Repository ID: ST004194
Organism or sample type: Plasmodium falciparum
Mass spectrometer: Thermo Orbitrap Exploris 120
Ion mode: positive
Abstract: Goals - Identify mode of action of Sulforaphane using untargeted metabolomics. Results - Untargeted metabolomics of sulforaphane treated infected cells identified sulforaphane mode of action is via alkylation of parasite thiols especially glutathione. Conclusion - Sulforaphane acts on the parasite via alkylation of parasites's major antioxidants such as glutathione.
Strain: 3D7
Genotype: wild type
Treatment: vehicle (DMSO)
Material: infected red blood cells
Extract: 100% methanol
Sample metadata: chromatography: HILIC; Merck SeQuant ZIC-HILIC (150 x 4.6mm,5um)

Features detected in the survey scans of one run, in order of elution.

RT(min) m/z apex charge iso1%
4.42 780.590 1.4e6 - -
4.42 341.305 2.6e5 - -
4.43 631.622 4.5e5 - -
4.43 789.580 4.3e5 - -
4.43 497.338 3.3e5 - -
4.45 817.652 1.3e6 - -
4.45 754.571 6.2e5 - -
4.45 79.950 4.9e5 - -
4.45 330.337 3.3e5 - -
4.45 190.148 3.1e5 - -
4.45 624.557 2.4e5 - -
4.46 764.606 2.1e6 - -
4.46 761.634 1.4e6 - -
4.46 792.629 1.2e6 - -
4.46 84.398 8.6e5 - -
4.46 748.617 4.7e5 1 61
4.46 761.505 3.2e5 - -
4.48 760.656 7.3e5 - -
4.48 760.708 2.8e5 - -
4.49 803.636 1.8e6 - -
4.49 641.592 1.5e6 - -
4.49 761.647 7.2e5 - -
4.49 630.619 6.2e5 - -
4.49 1029.793 3.7e5 - -
4.49 84.621 3.5e5 - -
4.49 718.593 2.8e5 - -
4.49 760.220 2.3e5 - -
4.51 882.607 9.8e5 - -
4.51 82.729 8.2e5 - -
4.51 1002.774 3.7e5 - -
4.53 728.523 3.6e5 - -
4.53 841.576 2.4e5 - -
4.53 755.577 2.4e5 - -
4.54 79.950 4.6e5 - -
4.54 794.606 3.2e5 - -
4.56 815.637 1.3e6 - -
4.56 883.611 5.5e5 - -
4.56 789.556 4.7e5 - -
4.56 84.845 3.5e5 - -
4.57 775.641 4.4e5 - -
